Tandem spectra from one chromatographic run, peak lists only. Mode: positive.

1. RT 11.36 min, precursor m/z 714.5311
139.117 (2) / 149.136 (3) / 166.070 (3) / 184.079 (100) / 185.080 (7) / 237.229 (3) / 264.280 (3) / 265.280 (3) / 284.306 (2) / 339.299 (10) / 340.306 (3) / 378.286 (3) / 536.524 (3) / 538.541 (6) / 556.555 (3) / 573.506 (15) / 574.507 (5) / 575.515 (5)

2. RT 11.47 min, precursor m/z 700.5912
184.078 (70) / 185.081 (3) / 252.275 (8) / 264.275 (100) / 265.279 (21) / 266.287 (6) / 282.284 (11) / 283.288 (4) / 313.284 (4) / 337.275 (3) / 339.296 (9) / 364.269 (3) / 490.509 (4) / 502.511 (8) / 504.522 (3) / 520.522 (13) / 521.524 (6) / 682.580 (9)

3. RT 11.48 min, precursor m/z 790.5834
109.104 (2) / 125.002 (2) / 135.120 (2) / 184.079 (100) / 185.082 (13) / 186.083 (3) / 265.261 (4) / 267.274 (5) / 339.300 (4) / 341.315 (4) / 352.295 (6) / 353.296 (2) / 603.550 (3) / 605.568 (64) / 606.572 (31) / 607.574 (7) / 787.624 (3) / 788.632 (2)

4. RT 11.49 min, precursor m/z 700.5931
184.079 (100) / 252.275 (8) / 256.269 (5) / 264.276 (76) / 265.279 (21) / 282.287 (15) / 283.291 (4) / 313.286 (5) / 337.281 (4) / 339.301 (10) / 340.309 (4) / 502.514 (4) / 503.514 (4) / 520.521 (16) / 521.531 (5) / 563.554 (3) / 682.576 (8) / 683.577 (5)

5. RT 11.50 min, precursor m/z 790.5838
95.089 (2) / 109.105 (4) / 121.104 (3) / 184.079 (100) / 185.082 (13) / 186.084 (3) / 247.251 (2) / 265.260 (6) / 267.277 (4) / 339.300 (4) / 341.314 (6) / 352.295 (7) / 603.549 (3) / 605.569 (66) / 606.572 (36) / 607.576 (7) / 787.626 (3) / 788.631 (3)

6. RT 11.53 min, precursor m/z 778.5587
125.003 (2) / 146.986 (22) / 184.078 (100) / 185.082 (13) / 186.084 (6) / 387.296 (2) / 389.316 (5) / 390.318 (2) / 573.505 (5) / 574.504 (2) / 595.487 (16) / 596.490 (6) / 719.484 (9) / 720.488 (3) / 721.488 (2) / 775.628 (3) / 776.657 (2) / 778.558 (14)

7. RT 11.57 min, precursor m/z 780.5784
125.002 (4) / 146.986 (24) / 149.136 (2) / 184.078 (100) / 185.082 (7) / 389.316 (8) / 573.505 (8) / 574.509 (4) / 595.487 (16) / 596.489 (4) / 597.492 (2) / 599.517 (3) / 719.481 (10) / 720.484 (5) / 721.491 (2) / 723.513 (2) / 778.557 (13) / 780.569 (5)

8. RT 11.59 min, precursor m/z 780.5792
109.105 (2) / 125.005 (4) / 146.987 (25) / 184.079 (100) / 185.083 (7) / 186.080 (4) / 389.317 (9) / 390.318 (5) / 573.501 (6) / 574.505 (3) / 577.536 (4) / 595.488 (14) / 596.488 (4) / 599.519 (3) / 719.480 (9) / 720.483 (3) / 778.558 (9) / 780.573 (6)

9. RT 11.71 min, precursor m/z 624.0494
247.936 (1) / 289.953 (2) / 331.965 (2) / 351.969 (1) / 353.964 (1) / 373.974 (2) / 393.981 (3) / 413.991 (3) / 415.983 (2) / 456.000 (2) / 476.006 (3) / 478.002 (6) / 540.021 (14) / 541.023 (3) / 558.031 (4) / 622.046 (100) / 622.141 (2) / 624.050 (3)

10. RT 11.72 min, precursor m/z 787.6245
125.003 (2) / 184.078 (100) / 185.081 (11) / 186.083 (2) / 247.246 (1) / 265.257 (2) / 267.274 (2) / 339.300 (2) / 341.311 (2) / 352.295 (2) / 603.549 (3) / 605.567 (31) / 606.567 (7) / 784.603 (2) / 785.605 (1) / 787.619 (2)

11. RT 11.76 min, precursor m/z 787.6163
125.001 (3) / 184.077 (100) / 185.079 (11) / 186.079 (4) / 265.257 (2) / 267.271 (1) / 339.295 (2) / 341.308 (3) / 352.291 (2) / 603.544 (2) / 605.560 (24) / 605.632 (1) / 606.563 (7) / 784.591 (2) / 787.614 (1)

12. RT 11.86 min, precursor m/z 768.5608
124.995 (2) / 146.977 (13) / 184.067 (100) / 185.071 (3) / 307.295 (2) / 563.520 (7) / 564.523 (2) / 583.452 (3) / 585.507 (2) / 625.497 (3) / 628.506 (2) / 631.547 (2) / 707.439 (2) / 709.491 (14) / 710.494 (6) / 711.498 (3) / 766.515 (4) / 768.563 (9)

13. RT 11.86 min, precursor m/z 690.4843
95.082 (5) / 98.100 (3) / 109.099 (3) / 121.097 (4) / 123.110 (4) / 184.064 (9) / 211.207 (3) / 237.212 (5) / 239.231 (9) / 240.232 (4) / 280.252 (8) / 281.257 (4) / 282.267 (4) / 296.186 (3) / 311.246 (5) / 549.469 (100) / 550.474 (24) / 551.475 (12)

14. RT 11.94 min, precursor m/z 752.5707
119.088 (6) / 146.985 (10) / 159.120 (8) / 184.076 (100) / 185.078 (11) / 203.182 (6) / 307.306 (7) / 361.279 (38) / 362.281 (9) / 363.294 (10) / 389.312 (9) / 390.287 (6) / 392.298 (9) / 570.528 (10) / 613.562 (7) / 694.523 (6) / 695.476 (5) / 695.528 (8)

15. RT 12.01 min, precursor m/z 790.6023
109.106 (4) / 123.124 (4) / 137.140 (3) / 146.989 (9) / 184.083 (92) / 185.086 (14) / 265.267 (12) / 267.281 (6) / 339.306 (6) / 341.323 (8) / 352.303 (8) / 354.316 (3) / 603.562 (8) / 604.570 (7) / 605.583 (100) / 606.585 (45) / 607.588 (13) / 735.566 (7)

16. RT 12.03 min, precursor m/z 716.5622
109.106 (8) / 121.107 (5) / 123.123 (4) / 135.124 (3) / 137.140 (6) / 151.156 (4) / 184.083 (44) / 237.232 (4) / 239.249 (5) / 240.253 (3) / 263.249 (7) / 306.296 (5) / 313.290 (5) / 339.306 (9) / 575.534 (100) / 576.538 (46) / 577.544 (14) / 578.560 (5)

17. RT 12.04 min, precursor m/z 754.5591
146.986 (100) / 184.078 (42) / 237.230 (4) / 239.244 (4) / 361.285 (7) / 362.290 (4) / 363.299 (5) / 439.233 (4) / 441.251 (4) / 549.503 (29) / 550.506 (9) / 570.531 (4) / 571.487 (42) / 572.489 (16) / 695.483 (32) / 696.487 (24) / 697.493 (5) / 754.561 (44)

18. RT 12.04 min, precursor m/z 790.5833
109.103 (3) / 125.004 (4) / 146.986 (7) / 184.079 (100) / 185.082 (10) / 186.085 (4) / 265.259 (7) / 267.277 (7) / 339.298 (6) / 341.314 (7) / 352.293 (9) / 353.298 (4) / 603.550 (7) / 604.555 (4) / 605.569 (97) / 606.572 (45) / 607.576 (11) / 735.557 (4)

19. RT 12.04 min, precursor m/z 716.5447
109.104 (4) / 123.120 (5) / 149.134 (3) / 184.079 (36) / 237.227 (5) / 239.243 (10) / 240.248 (4) / 263.243 (6) / 265.259 (5) / 306.288 (6) / 307.289 (4) / 313.281 (13) / 337.282 (5) / 339.301 (7) / 575.522 (100) / 576.524 (53) / 577.532 (15) / 578.538 (5)

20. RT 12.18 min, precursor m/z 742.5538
95.086 (2) / 109.103 (2) / 123.120 (2) / 125.003 (3) / 184.077 (100) / 185.082 (4) / 263.241 (4) / 265.258 (5) / 306.284 (3) / 308.300 (3) / 337.284 (3) / 339.297 (4) / 599.510 (3) / 601.531 (41) / 602.534 (16) / 603.542 (10) / 604.550 (2) / 605.561 (7)

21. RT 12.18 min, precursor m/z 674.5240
111.121 (6) / 123.120 (7) / 135.118 (8) / 155.015 (7) / 184.080 (22) / 238.228 (6) / 267.292 (7) / 279.273 (21) / 285.239 (6) / 311.263 (100) / 312.271 (20) / 313.278 (8) / 339.299 (10) / 364.268 (34) / 365.270 (6) / 434.266 (5) / 533.503 (16) / 534.499 (10)

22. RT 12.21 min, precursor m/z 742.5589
93.074 (4) / 121.104 (4) / 123.120 (4) / 125.002 (3) / 135.121 (4) / 146.987 (4) / 184.078 (100) / 263.244 (5) / 265.260 (9) / 306.287 (6) / 308.304 (5) / 337.281 (4) / 339.296 (4) / 601.535 (69) / 602.537 (34) / 603.548 (20) / 604.553 (4) / 605.566 (9)

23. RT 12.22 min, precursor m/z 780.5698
125.002 (2) / 146.985 (41) / 184.077 (100) / 185.081 (5) / 361.282 (2) / 389.314 (3) / 441.246 (2) / 465.250 (2) / 478.340 (2) / 575.516 (11) / 576.519 (4) / 597.499 (23) / 598.501 (9) / 599.507 (3) / 721.494 (17) / 722.496 (9) / 723.501 (3) / 780.569 (29)

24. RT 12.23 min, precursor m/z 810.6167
146.985 (25) / 147.988 (2) / 148.990 (2) / 184.077 (100) / 185.081 (8) / 208.004 (3) / 361.278 (2) / 467.263 (3) / 605.559 (5) / 606.567 (4) / 625.531 (2) / 627.547 (13) / 628.552 (3) / 629.558 (3) / 751.543 (13) / 752.545 (6) / 808.602 (4) / 810.615 (23)

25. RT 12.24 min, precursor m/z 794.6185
125.003 (3) / 146.984 (15) / 184.077 (100) / 185.079 (16) / 186.082 (5) / 238.090 (5) / 267.273 (4) / 340.297 (3) / 589.568 (4) / 591.582 (3) / 605.564 (14) / 606.566 (28) / 607.569 (3) / 735.544 (5) / 736.546 (7) / 737.556 (3) / 791.649 (3) / 794.619 (5)

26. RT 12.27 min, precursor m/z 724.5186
119.083 (5) / 121.100 (5) / 133.099 (6) / 135.117 (6) / 147.114 (4) / 161.129 (5) / 184.070 (32) / 185.073 (6) / 203.176 (15) / 266.280 (13) / 269.223 (11) / 279.263 (20) / 330.275 (5) / 361.270 (100) / 362.272 (22) / 364.255 (30) / 583.499 (8) / 584.503 (5)

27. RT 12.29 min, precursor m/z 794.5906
124.998 (3) / 125.130 (2) / 146.979 (7) / 184.071 (100) / 185.074 (18) / 186.076 (7) / 265.251 (3) / 495.399 (5) / 575.492 (3) / 605.545 (11) / 606.546 (22) / 607.551 (7) / 611.566 (3) / 735.519 (5) / 736.516 (3) / 790.608 (3) / 791.615 (4) / 794.595 (5)

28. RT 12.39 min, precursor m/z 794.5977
123.113 (3) / 124.999 (4) / 146.982 (6) / 184.073 (100) / 185.075 (17) / 186.076 (5) / 339.289 (4) / 340.291 (3) / 352.281 (5) / 605.547 (8) / 606.552 (29) / 607.557 (8) / 608.561 (3) / 735.530 (4) / 736.528 (4) / 790.614 (4) / 791.619 (4) / 794.601 (3)

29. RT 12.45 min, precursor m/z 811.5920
124.997 (4) / 146.979 (47) / 147.984 (6) / 184.071 (100) / 185.074 (14) / 207.994 (8) / 602.507 (5) / 605.541 (8) / 606.541 (6) / 625.502 (6) / 626.506 (4) / 627.524 (20) / 628.527 (10) / 749.496 (6) / 751.515 (21) / 752.518 (12) / 809.568 (5) / 811.591 (14)

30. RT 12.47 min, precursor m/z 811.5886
146.979 (47) / 184.070 (100) / 185.074 (8) / 605.541 (14) / 606.548 (5) / 623.484 (5) / 624.493 (6) / 625.504 (4) / 627.521 (16) / 628.528 (10) / 629.535 (7) / 751.513 (20) / 751.604 (5) / 752.517 (9) / 807.558 (7) / 808.566 (6) / 809.568 (5) / 811.585 (17)

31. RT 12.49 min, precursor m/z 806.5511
146.978 (100) / 147.111 (4) / 184.069 (65) / 263.234 (4) / 265.246 (7) / 465.230 (6) / 601.507 (19) / 602.509 (8) / 605.539 (5) / 623.487 (43) / 624.492 (21) / 625.499 (7) / 627.513 (10) / 747.476 (35) / 748.481 (18) / 749.480 (5) / 751.512 (7) / 806.549 (45)

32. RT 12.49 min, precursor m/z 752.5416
109.101 (9) / 133.097 (14) / 135.114 (9) / 143.081 (9) / 145.095 (11) / 164.004 (8) / 184.069 (31) / 203.175 (9) / 269.222 (11) / 307.293 (10) / 359.247 (10) / 361.266 (100) / 362.269 (28) / 390.267 (18) / 392.282 (25) / 393.289 (10) / 609.511 (8) / 610.519 (8)

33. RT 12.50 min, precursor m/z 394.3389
134.092 (17) / 149.021 (11) / 150.047 (7) / 156.972 (7) / 157.015 (7) / 167.079 (6) / 184.070 (14) / 187.017 (6) / 193.078 (6) / 206.112 (7) / 207.954 (7) / 255.953 (6) / 308.962 (7) / 310.179 (7) / 322.249 (6) / 323.253 (12) / 324.262 (7) / 394.339 (100)

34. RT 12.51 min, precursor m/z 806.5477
135.114 (7) / 146.978 (100) / 147.979 (11) / 184.069 (74) / 467.241 (7) / 601.502 (34) / 602.511 (7) / 605.540 (6) / 606.550 (7) / 623.486 (48) / 624.489 (22) / 625.495 (7) / 627.515 (8) / 747.475 (36) / 748.478 (23) / 749.483 (7) / 751.506 (9) / 806.549 (51)

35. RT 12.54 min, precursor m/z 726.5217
97.060 (13) / 121.097 (19) / 123.111 (11) / 133.098 (13) / 135.113 (14) / 175.144 (11) / 279.257 (16) / 306.272 (14) / 337.263 (100) / 338.267 (24) / 339.279 (81) / 361.263 (41) / 362.265 (17) / 363.279 (29) / 364.285 (21) / 390.265 (15) / 392.280 (17) / 585.504 (16)

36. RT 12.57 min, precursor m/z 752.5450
119.083 (29) / 135.112 (19) / 147.115 (21) / 164.002 (22) / 184.070 (85) / 201.159 (20) / 203.175 (22) / 279.259 (22) / 294.311 (30) / 307.294 (43) / 359.250 (89) / 360.251 (24) / 361.268 (100) / 362.270 (44) / 387.282 (32) / 390.269 (32) / 392.287 (25) / 611.537 (30)

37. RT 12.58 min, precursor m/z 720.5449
95.084 (4) / 107.089 (3) / 121.105 (4) / 124.998 (3) / 133.099 (3) / 164.005 (4) / 184.070 (100) / 185.075 (7) / 265.246 (3) / 266.281 (3) / 279.261 (3) / 308.291 (3) / 361.267 (8) / 364.257 (4) / 577.510 (24) / 578.512 (17) / 579.518 (6) / 720.538 (4)

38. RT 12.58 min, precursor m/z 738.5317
45.054 (17) / 94.084 (17) / 121.099 (14) / 147.006 (14) / 164.004 (17) / 184.069 (100) / 185.072 (24) / 203.171 (29) / 265.249 (22) / 271.060 (14) / 280.294 (15) / 330.272 (21) / 361.266 (83) / 389.387 (16) / 553.494 (15) / 597.517 (19) / 601.503 (29) / 679.460 (23)

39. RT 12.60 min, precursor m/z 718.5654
95.087 (3) / 109.105 (3) / 125.004 (2) / 149.134 (3) / 165.170 (3) / 167.150 (3) / 184.079 (100) / 185.082 (6) / 186.084 (2) / 239.244 (3) / 265.259 (5) / 308.302 (4) / 339.303 (5) / 575.518 (4) / 577.536 (43) / 578.541 (15) / 579.545 (4) / 624.681 (3)

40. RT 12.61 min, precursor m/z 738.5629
121.106 (30) / 146.985 (19) / 164.014 (16) / 176.126 (12) / 184.078 (100) / 185.082 (24) / 202.147 (12) / 229.144 (11) / 280.304 (22) / 293.294 (14) / 330.289 (15) / 361.285 (56) / 362.287 (14) / 378.290 (29) / 571.420 (12) / 597.552 (11) / 598.541 (17) / 679.482 (18)

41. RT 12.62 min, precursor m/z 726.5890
119.093 (5) / 121.109 (11) / 133.109 (6) / 135.124 (5) / 266.300 (9) / 279.287 (15) / 280.290 (6) / 337.295 (33) / 338.300 (9) / 339.311 (39) / 361.297 (10) / 363.311 (100) / 364.315 (29) / 390.303 (6) / 392.316 (7) / 585.560 (15) / 586.565 (7) / 589.598 (5)

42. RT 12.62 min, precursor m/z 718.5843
95.090 (4) / 109.109 (5) / 149.143 (6) / 184.084 (100) / 185.087 (4) / 239.249 (8) / 240.257 (5) / 265.269 (9) / 308.314 (12) / 313.297 (8) / 321.303 (4) / 339.310 (6) / 576.542 (3) / 577.555 (84) / 577.628 (3) / 578.557 (44) / 579.567 (9) / 716.597 (4)

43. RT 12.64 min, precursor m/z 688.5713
94.066 (12) / 123.120 (12) / 135.124 (15) / 155.017 (17) / 167.078 (13) / 184.083 (17) / 279.288 (15) / 280.143 (12) / 311.277 (43) / 312.281 (18) / 325.292 (100) / 326.291 (18) / 326.326 (14) / 339.311 (63) / 340.311 (15) / 341.324 (18) / 364.272 (19) / 627.476 (13)

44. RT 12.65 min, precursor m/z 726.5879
95.091 (6) / 109.109 (6) / 119.091 (6) / 135.126 (7) / 149.143 (6) / 266.300 (8) / 279.286 (20) / 294.335 (7) / 337.293 (35) / 338.298 (8) / 339.309 (25) / 361.295 (15) / 363.312 (100) / 364.285 (26) / 364.312 (23) / 392.321 (6) / 585.558 (18) / 586.564 (7)

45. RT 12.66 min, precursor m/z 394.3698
125.003 (16) / 134.108 (17) / 135.127 (15) / 149.033 (11) / 149.143 (10) / 150.033 (11) / 161.142 (9) / 165.990 (11) / 184.083 (56) / 185.089 (12) / 260.734 (10) / 264.281 (34) / 265.285 (16) / 267.135 (10) / 310.155 (9) / 322.272 (10) / 349.247 (14) / 394.369 (100)

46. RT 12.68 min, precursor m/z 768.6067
135.124 (5) / 146.990 (9) / 161.142 (5) / 184.084 (100) / 185.088 (5) / 233.171 (4) / 341.326 (7) / 342.330 (4) / 395.339 (8) / 563.540 (4) / 564.542 (4) / 585.529 (8) / 625.558 (4) / 627.575 (16) / 628.577 (10) / 631.597 (3) / 766.607 (5) / 768.600 (7)

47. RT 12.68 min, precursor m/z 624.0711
269.952 (2) / 289.960 (2) / 331.973 (2) / 351.982 (2) / 373.986 (2) / 393.994 (4) / 395.991 (2) / 414.002 (3) / 415.996 (4) / 456.016 (5) / 458.009 (2) / 476.021 (4) / 478.019 (6) / 540.039 (15) / 541.043 (2) / 558.053 (4) / 622.068 (100) / 624.074 (3)

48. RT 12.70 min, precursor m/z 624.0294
268.983 (1) / 287.945 (1) / 289.943 (2) / 290.928 (2) / 331.950 (2) / 351.957 (2) / 393.968 (4) / 413.973 (4) / 415.967 (2) / 455.986 (4) / 457.980 (2) / 475.989 (4) / 477.985 (7) / 540.001 (16) / 541.001 (2) / 558.012 (4) / 622.026 (100) / 624.029 (4)

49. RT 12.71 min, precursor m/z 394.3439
133.099 (6) / 134.095 (15) / 155.085 (6) / 157.097 (6) / 161.058 (6) / 163.146 (7) / 165.002 (6) / 184.072 (32) / 185.083 (10) / 213.129 (6) / 264.264 (31) / 279.206 (6) / 286.181 (6) / 289.178 (7) / 322.250 (8) / 325.194 (6) / 361.222 (6) / 394.342 (100)

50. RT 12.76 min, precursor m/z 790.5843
121.105 (4) / 125.002 (8) / 180.842 (3) / 183.927 (3) / 184.079 (100) / 185.080 (13) / 186.085 (9) / 265.263 (4) / 268.282 (4) / 322.366 (4) / 341.317 (3) / 352.292 (5) / 603.558 (7) / 605.568 (33) / 606.572 (15) / 607.576 (4) / 731.510 (4) / 788.639 (7)

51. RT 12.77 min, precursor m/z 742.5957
93.951 (3) / 121.110 (5) / 123.118 (3) / 131.088 (3) / 158.113 (3) / 164.012 (4) / 184.079 (100) / 185.079 (4) / 265.256 (4) / 312.201 (3) / 330.297 (3) / 339.299 (5) / 601.554 (3) / 603.553 (22) / 604.556 (12) / 605.562 (5) / 681.491 (3) / 742.602 (6)

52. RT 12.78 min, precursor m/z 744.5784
104.108 (4) / 121.104 (3) / 123.124 (3) / 125.004 (3) / 184.079 (100) / 185.085 (4) / 247.252 (4) / 263.249 (3) / 265.260 (9) / 266.265 (4) / 308.303 (5) / 503.341 (3) / 601.533 (3) / 603.555 (21) / 604.558 (15) / 605.568 (16) / 606.578 (6) / 742.596 (3)

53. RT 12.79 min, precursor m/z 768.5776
123.125 (16) / 125.005 (10) / 133.109 (8) / 151.153 (8) / 173.137 (14) / 184.080 (100) / 203.184 (22) / 330.285 (11) / 341.316 (39) / 342.324 (14) / 354.300 (9) / 361.285 (14) / 627.213 (9) / 627.551 (67) / 628.555 (22) / 629.556 (12) / 719.982 (9) / 766.536 (9)

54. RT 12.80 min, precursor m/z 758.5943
95.086 (6) / 125.005 (5) / 135.132 (6) / 160.104 (5) / 184.079 (100) / 185.080 (5) / 186.049 (5) / 186.083 (5) / 279.271 (5) / 313.279 (10) / 324.257 (5) / 325.400 (6) / 335.347 (5) / 367.333 (9) / 420.332 (6) / 577.543 (13) / 755.479 (8) / 756.617 (5)

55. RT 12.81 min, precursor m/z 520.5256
78.052 (4) / 150.002 (5) / 165.169 (4) / 180.939 (4) / 184.212 (3) / 200.768 (5) / 250.256 (3) / 252.277 (17) / 256.270 (5) / 257.277 (4) / 263.214 (4) / 264.277 (100) / 265.280 (23) / 282.288 (17) / 325.984 (5) / 355.265 (4) / 518.341 (4) / 520.519 (4)

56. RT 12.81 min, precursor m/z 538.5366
252.276 (13) / 253.280 (2) / 256.271 (3) / 264.277 (100) / 265.280 (17) / 266.282 (2) / 282.288 (15) / 283.291 (4) / 502.512 (1) / 520.527 (2)

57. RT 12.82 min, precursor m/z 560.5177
114.096 (7) / 149.139 (4) / 223.139 (6) / 232.127 (4) / 262.969 (6) / 277.151 (5) / 297.188 (5) / 362.223 (5) / 392.250 (5) / 494.025 (4) / 511.465 (4) / 545.283 (4) / 557.380 (6) / 557.424 (6) / 557.503 (7) / 558.432 (6) / 558.517 (6) / 560.518 (100)

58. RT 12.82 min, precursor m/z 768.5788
107.091 (8) / 109.103 (10) / 160.124 (9) / 164.014 (10) / 179.125 (9) / 184.079 (100) / 267.272 (10) / 330.277 (9) / 341.315 (20) / 342.315 (9) / 594.728 (9) / 603.586 (10) / 627.559 (36) / 627.969 (10) / 628.551 (36) / 629.554 (13) / 723.505 (11) / 766.569 (11)

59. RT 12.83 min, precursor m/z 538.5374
135.118 (1) / 236.246 (2) / 252.276 (12) / 253.280 (4) / 256.271 (2) / 264.278 (100) / 265.281 (17) / 266.284 (3) / 282.288 (15) / 283.292 (3) / 520.524 (2) / 521.531 (1)

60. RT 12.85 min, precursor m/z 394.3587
94.069 (12) / 103.098 (9) / 106.066 (8) / 130.169 (9) / 134.102 (16) / 149.027 (9) / 177.167 (8) / 184.077 (34) / 262.032 (7) / 263.140 (8) / 264.278 (35) / 265.282 (13) / 290.127 (8) / 303.242 (7) / 305.261 (8) / 309.150 (7) / 323.267 (14) / 394.359 (100)

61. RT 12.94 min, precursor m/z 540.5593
95.089 (12) / 109.107 (9) / 123.121 (9) / 240.279 (7) / 254.296 (9) / 256.274 (54) / 257.276 (9) / 264.279 (11) / 265.283 (13) / 266.296 (55) / 267.296 (9) / 284.307 (92) / 285.310 (22) / 302.320 (19) / 303.324 (10) / 504.530 (11) / 522.546 (100) / 523.552 (31)

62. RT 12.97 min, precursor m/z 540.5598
97.107 (5) / 109.106 (15) / 240.278 (9) / 254.294 (12) / 256.276 (54) / 257.281 (10) / 266.296 (64) / 267.297 (12) / 284.308 (100) / 285.311 (23) / 302.318 (11) / 504.535 (12) / 505.544 (5) / 522.547 (82) / 522.624 (7) / 523.552 (35) / 524.555 (8) / 540.557 (9)

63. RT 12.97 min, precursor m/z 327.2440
100.116 (13) / 108.112 (11) / 124.092 (11) / 129.073 (13) / 135.046 (12) / 143.095 (16) / 186.228 (12) / 191.187 (12) / 193.907 (14) / 213.175 (11) / 243.900 (12) / 256.270 (12) / 257.129 (12) / 268.181 (13) / 284.306 (25) / 289.204 (15) / 325.227 (21) / 327.242 (100)

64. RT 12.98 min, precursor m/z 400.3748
115.968 (11) / 131.088 (9) / 142.129 (9) / 172.140 (9) / 183.124 (9) / 184.086 (10) / 208.120 (9) / 215.243 (11) / 244.179 (9) / 246.187 (12) / 264.272 (17) / 284.266 (10) / 338.010 (12) / 357.221 (11) / 379.972 (11) / 397.434 (10) / 398.426 (11) / 400.377 (100)

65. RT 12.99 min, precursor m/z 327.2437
102.095 (10) / 124.110 (8) / 135.118 (9) / 149.024 (9) / 150.028 (9) / 155.086 (10) / 163.091 (12) / 165.116 (27) / 186.231 (14) / 212.890 (9) / 220.878 (8) / 225.103 (9) / 228.005 (8) / 233.234 (9) / 267.137 (10) / 284.223 (9) / 325.228 (10) / 327.245 (100)

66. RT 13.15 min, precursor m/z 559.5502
179.151 (9) / 205.209 (7) / 218.182 (5) / 261.235 (8) / 268.234 (6) / 273.173 (6) / 304.208 (6) / 327.258 (6) / 331.172 (7) / 335.214 (7) / 366.224 (6) / 375.122 (6) / 463.484 (6) / 464.169 (6) / 469.882 (6) / 538.551 (6) / 554.739 (6) / 559.551 (100)

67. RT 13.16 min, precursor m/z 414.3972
116.060 (6) / 119.099 (6) / 160.130 (5) / 184.081 (7) / 207.152 (4) / 213.126 (5) / 216.146 (5) / 264.988 (5) / 313.194 (5) / 327.161 (5) / 328.255 (4) / 369.343 (5) / 371.243 (4) / 398.309 (5) / 399.329 (6) / 399.368 (4) / 409.213 (6) / 414.399 (100)

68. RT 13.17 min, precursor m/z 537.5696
100.014 (8) / 137.145 (8) / 201.114 (9) / 212.056 (8) / 252.288 (9) / 264.284 (13) / 281.312 (31) / 282.297 (100) / 283.300 (29) / 285.270 (11) / 285.313 (8) / 299.321 (27) / 300.339 (10) / 318.830 (8) / 395.445 (10) / 477.362 (10) / 489.218 (9) / 535.356 (33)

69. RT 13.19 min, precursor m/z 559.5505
125.146 (8) / 141.131 (8) / 148.891 (10) / 266.297 (7) / 285.313 (7) / 360.684 (10) / 464.482 (10) / 469.434 (8) / 469.891 (9) / 512.281 (9) / 515.214 (6) / 517.256 (7) / 518.341 (9) / 526.478 (9) / 541.353 (9) / 557.388 (9) / 557.506 (10) / 559.548 (100)

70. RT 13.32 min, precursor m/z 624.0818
289.969 (2) / 290.950 (2) / 329.984 (2) / 331.978 (2) / 353.983 (2) / 394.001 (6) / 395.993 (2) / 414.012 (5) / 416.004 (3) / 456.020 (3) / 476.031 (4) / 478.025 (6) / 479.024 (2) / 540.047 (15) / 541.050 (3) / 558.057 (4) / 622.077 (100) / 624.082 (4)

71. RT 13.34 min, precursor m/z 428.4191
95.092 (11) / 115.087 (14) / 118.074 (11) / 153.000 (9) / 158.976 (7) / 163.124 (9) / 177.143 (9) / 215.133 (11) / 258.211 (8) / 310.372 (8) / 381.270 (8) / 381.324 (11) / 389.210 (9) / 408.355 (8) / 411.368 (9) / 412.385 (9) / 426.430 (9) / 428.421 (100)

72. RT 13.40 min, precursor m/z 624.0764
269.954 (2) / 311.960 (2) / 331.974 (3) / 333.976 (2) / 349.991 (2) / 351.978 (2) / 393.994 (5) / 414.006 (5) / 415.999 (2) / 456.012 (4) / 458.013 (2) / 476.020 (4) / 477.029 (2) / 478.020 (6) / 540.040 (17) / 558.048 (4) / 622.068 (100) / 624.075 (7)

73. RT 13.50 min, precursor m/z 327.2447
115.968 (9) / 135.974 (8) / 156.006 (8) / 163.157 (9) / 165.123 (8) / 167.050 (10) / 186.227 (16) / 187.231 (14) / 189.080 (8) / 192.881 (8) / 193.136 (8) / 221.220 (8) / 236.097 (9) / 281.206 (10) / 283.225 (8) / 289.265 (11) / 325.229 (15) / 327.245 (100)

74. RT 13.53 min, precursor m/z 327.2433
81.936 (10) / 130.974 (8) / 160.131 (9) / 165.120 (8) / 182.103 (10) / 186.230 (9) / 187.227 (8) / 212.200 (8) / 212.246 (10) / 220.896 (8) / 240.280 (9) / 243.893 (9) / 245.236 (8) / 266.267 (8) / 288.720 (10) / 309.226 (10) / 325.224 (12) / 327.243 (100)

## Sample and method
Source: Homo sapiens
Instrument: maXis
Study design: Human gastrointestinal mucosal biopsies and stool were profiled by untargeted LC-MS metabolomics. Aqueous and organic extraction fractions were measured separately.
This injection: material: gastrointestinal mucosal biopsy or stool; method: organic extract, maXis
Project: Human dataset
